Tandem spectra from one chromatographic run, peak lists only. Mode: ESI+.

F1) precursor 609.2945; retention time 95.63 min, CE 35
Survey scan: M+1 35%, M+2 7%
{{227.1077, 47}, {237.1859, 62}, {298.2722, 51}, {312.2275, 60}, {376.2141, 50}, {390.1832, 59}, {425.2272, 59}, {453.1280, 131}, {461.2712, 153}, {524.2462, 999}, {538.3256, 770}}

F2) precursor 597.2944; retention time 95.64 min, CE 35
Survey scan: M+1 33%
{{251.2596, 106}, {252.3172, 52}, {366.2733, 999}, {383.2474, 49}, {392.2841, 120}, {401.2792, 126}, {427.2051, 50}, {428.2263, 105}, {429.2781, 93}, {451.5052, 92}, {485.2427, 63}, {486.3214, 196}, {496.3516, 65}, {512.2611, 180}, {513.3123, 829}, {514.3370, 683}}

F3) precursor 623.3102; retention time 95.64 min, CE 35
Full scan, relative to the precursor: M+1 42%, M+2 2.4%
{{227.1400, 92}, {312.2612, 271}, {453.2173, 122}, {510.3729, 199}, {538.3335, 999}}

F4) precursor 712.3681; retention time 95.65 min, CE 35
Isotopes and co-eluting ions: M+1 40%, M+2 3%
{{599.3715, 797}, {600.4239, 999}}

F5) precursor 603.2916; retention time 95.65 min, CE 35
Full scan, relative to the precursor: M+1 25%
{{203.0887, 64}, {269.3030, 404}, {287.2788, 427}, {299.1426, 107}, {307.0117, 45}, {316.9790, 325}, {335.1783, 126}, {343.2008, 40}, {361.3436, 999}, {367.3944, 152}, {368.3298, 338}, {369.2475, 170}, {394.4589, 54}, {410.0245, 49}, {441.4929, 97}, {449.4219, 102}, {453.0059, 99}, {453.7457, 53}, {479.0588, 40}, {489.4267, 151}, {500.8843, 47}, {516.1758, 93}, {517.2422, 290}, {518.3931, 81}, {584.3574, 75}, {585.3469, 492}}

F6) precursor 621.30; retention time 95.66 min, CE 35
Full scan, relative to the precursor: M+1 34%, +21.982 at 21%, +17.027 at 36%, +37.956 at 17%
{{308.3239, 94}, {309.2041, 116}, {334.1578, 124}, {335.2360, 166}, {336.3059, 999}, {507.5943, 67}, {536.4366, 101}, {583.9240, 52}, {593.6193, 41}, {602.4317, 96}, {603.3818, 395}}

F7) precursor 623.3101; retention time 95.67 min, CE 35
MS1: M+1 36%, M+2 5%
{{227.1969, 49}, {312.2511, 225}, {364.2711, 49}, {390.3260, 47}, {453.2241, 102}, {475.2958, 55}, {510.3834, 205}, {538.3350, 999}}

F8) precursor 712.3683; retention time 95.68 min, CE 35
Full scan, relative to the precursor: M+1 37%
{{599.3640, 999}, {600.3629, 783}}

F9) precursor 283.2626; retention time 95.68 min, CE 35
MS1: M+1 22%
{{185.0749, 56}, {199.1452, 116}, {213.1172, 91}, {227.0708, 77}, {247.2341, 278}, {265.1870, 999}}

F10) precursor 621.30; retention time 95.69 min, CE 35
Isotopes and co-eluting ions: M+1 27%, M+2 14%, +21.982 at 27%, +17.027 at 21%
{{308.2438, 76}, {309.1811, 52}, {334.2618, 57}, {335.2574, 129}, {336.2164, 999}, {337.2511, 55}, {361.2824, 97}, {535.5547, 63}, {603.3678, 257}}

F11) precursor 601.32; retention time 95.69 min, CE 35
{{365.7077, 97}, {366.3082, 612}, {367.2630, 999}, {368.2691, 140}, {384.2164, 139}, {386.3118, 46}, {392.3188, 130}, {393.2885, 148}, {394.2176, 52}, {401.2363, 137}, {402.2469, 134}, {403.3785, 42}, {412.3083, 40}, {429.3922, 105}, {430.3184, 71}, {451.4321, 50}, {452.4083, 145}, {486.1376, 52}, {487.2753, 150}, {488.4285, 54}, {497.1601, 125}, {514.3247, 180}, {515.2927, 928}, {516.2510, 210}}

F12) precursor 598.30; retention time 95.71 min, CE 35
{{251.2785, 212}, {338.0828, 61}, {364.3514, 49}, {366.4125, 51}, {390.2404, 88}, {399.2946, 80}, {427.2066, 158}, {428.1567, 47}, {484.2603, 120}, {485.4699, 50}, {512.2426, 999}, {513.2913, 366}, {514.3343, 41}}

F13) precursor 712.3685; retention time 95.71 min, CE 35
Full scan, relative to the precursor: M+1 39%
{{599.3317, 999}, {600.4180, 710}}

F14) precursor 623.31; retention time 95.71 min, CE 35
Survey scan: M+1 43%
{{227.1992, 47}, {277.1943, 44}, {299.3258, 43}, {312.3652, 160}, {313.2305, 214}, {390.0954, 91}, {398.2026, 55}, {402.3445, 99}, {406.7037, 65}, {416.4271, 56}, {453.1653, 139}, {454.3221, 44}, {475.9138, 67}, {511.2665, 194}, {538.2792, 999}, {539.3919, 755}, {565.4268, 103}}

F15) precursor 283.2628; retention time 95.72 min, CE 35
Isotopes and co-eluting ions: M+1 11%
{{185.0579, 70}, {199.1283, 76}, {213.1465, 78}, {227.2161, 44}, {247.2021, 198}, {265.1628, 999}}

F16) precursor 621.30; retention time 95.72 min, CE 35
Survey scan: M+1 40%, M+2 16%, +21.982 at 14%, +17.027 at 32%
{{198.0244, 42}, {309.2931, 42}, {334.0895, 43}, {336.3059, 999}, {337.0432, 51}, {361.0930, 41}, {445.3753, 41}, {507.4464, 61}, {508.3879, 54}, {536.1215, 63}, {603.3149, 497}}

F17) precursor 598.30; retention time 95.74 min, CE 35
{{251.2324, 160}, {286.2309, 42}, {338.1252, 76}, {366.2804, 60}, {390.2562, 73}, {427.1755, 151}, {428.3111, 42}, {484.2214, 122}, {512.2455, 999}, {513.2937, 256}, {514.4037, 79}}

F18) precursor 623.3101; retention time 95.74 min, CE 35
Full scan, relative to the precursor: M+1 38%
{{227.1654, 59}, {312.1865, 164}, {313.3102, 59}, {364.2836, 45}, {453.1992, 103}, {510.2876, 156}, {511.2980, 92}, {538.2427, 999}, {539.3635, 451}}

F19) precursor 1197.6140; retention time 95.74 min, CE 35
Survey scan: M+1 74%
{{794.8417, 137}, {824.2744, 122}, {880.1007, 368}, {1178.5487, 999}, {1179.1919, 309}}

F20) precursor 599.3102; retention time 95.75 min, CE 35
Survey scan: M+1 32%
{{366.2411, 619}, {367.2630, 999}, {368.2462, 135}, {384.1542, 106}, {386.0204, 56}, {392.3675, 58}, {393.2665, 108}, {394.2651, 61}, {401.2900, 66}, {402.1915, 132}, {412.2824, 42}, {430.2139, 62}, {451.3797, 45}, {452.4852, 136}, {486.3552, 69}, {487.3156, 118}, {496.4080, 44}, {497.3301, 71}, {514.4457, 222}, {515.3276, 778}, {516.3133, 135}}

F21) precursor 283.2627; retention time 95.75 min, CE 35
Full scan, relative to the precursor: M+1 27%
{{185.0224, 61}, {199.0507, 99}, {213.0210, 61}, {227.0676, 67}, {247.2657, 300}, {265.2414, 999}}

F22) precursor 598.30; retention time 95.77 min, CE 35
{{251.1964, 188}, {286.1875, 40}, {312.3047, 44}, {338.1313, 40}, {366.2249, 70}, {390.2955, 84}, {399.2353, 60}, {427.2143, 138}, {484.3489, 83}, {485.3383, 41}, {512.2916, 999}, {513.2796, 280}, {514.2219, 53}}

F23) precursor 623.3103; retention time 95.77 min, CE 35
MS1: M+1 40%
{{227.1248, 70}, {312.1749, 148}, {313.2341, 42}, {364.3050, 47}, {390.3048, 44}, {425.3488, 44}, {453.1313, 70}, {454.1978, 53}, {494.3102, 41}, {510.3455, 221}, {511.3432, 85}, {538.2645, 999}, {539.2642, 443}}

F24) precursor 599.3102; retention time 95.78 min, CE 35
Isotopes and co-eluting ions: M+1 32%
{{366.1885, 640}, {367.2366, 999}, {368.2996, 183}, {383.1951, 58}, {384.3345, 75}, {392.4265, 81}, {393.2905, 162}, {401.2491, 55}, {402.2104, 181}, {412.3470, 51}, {430.2961, 103}, {452.3362, 167}, {487.2817, 184}, {488.3473, 45}, {497.2755, 114}, {514.4488, 231}, {515.2940, 772}, {516.4016, 147}}

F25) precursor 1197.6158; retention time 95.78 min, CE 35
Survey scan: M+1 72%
{{860.3989, 114}, {1109.7113, 999}}

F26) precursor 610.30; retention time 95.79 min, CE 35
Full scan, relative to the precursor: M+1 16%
{{453.0931, 124}, {461.3467, 72}, {524.2297, 999}, {525.2537, 329}, {538.2165, 545}, {539.3914, 207}}

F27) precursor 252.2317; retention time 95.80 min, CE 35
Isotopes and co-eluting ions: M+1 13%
{{78.9931, 112}, {80.9778, 42}, {90.9644, 73}, {92.9404, 88}, {94.9989, 352}, {96.9545, 146}, {104.9688, 84}, {107.0080, 70}, {109.1347, 95}, {111.1079, 81}, {118.8768, 164}, {121.0983, 163}, {133.0881, 81}, {135.1479, 71}, {137.0033, 107}, {151.1003, 169}, {154.1989, 145}, {161.0621, 317}, {168.1511, 88}, {170.1705, 41}, {179.1480, 999}, {182.1472, 96}, {184.0715, 78}, {196.1337, 954}}

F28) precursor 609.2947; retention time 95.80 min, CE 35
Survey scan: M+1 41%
{{453.1619, 104}, {461.3040, 47}, {524.2326, 999}, {525.2568, 311}, {538.2755, 543}, {539.2874, 175}}

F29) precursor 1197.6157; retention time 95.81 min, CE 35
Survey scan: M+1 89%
{{385.3747, 583}, {407.1130, 438}, {574.4268, 255}, {771.1896, 876}, {811.7071, 999}, {1080.5195, 286}, {1083.5638, 820}, {1182.7651, 230}}

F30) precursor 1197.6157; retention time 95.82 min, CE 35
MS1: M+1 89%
{{341.6665, 406}, {436.8712, 197}, {493.7510, 618}, {599.3083, 999}, {600.3284, 422}, {693.9578, 310}, {794.5388, 130}, {968.4424, 223}, {1012.5604, 119}, {1180.0590, 376}}

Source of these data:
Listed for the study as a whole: food metagenome, blank sample
MS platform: LTQ-FT (Thermo Fisher Scientific)
Run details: food: Pork sausage Vienna; organism: food metagenome
Data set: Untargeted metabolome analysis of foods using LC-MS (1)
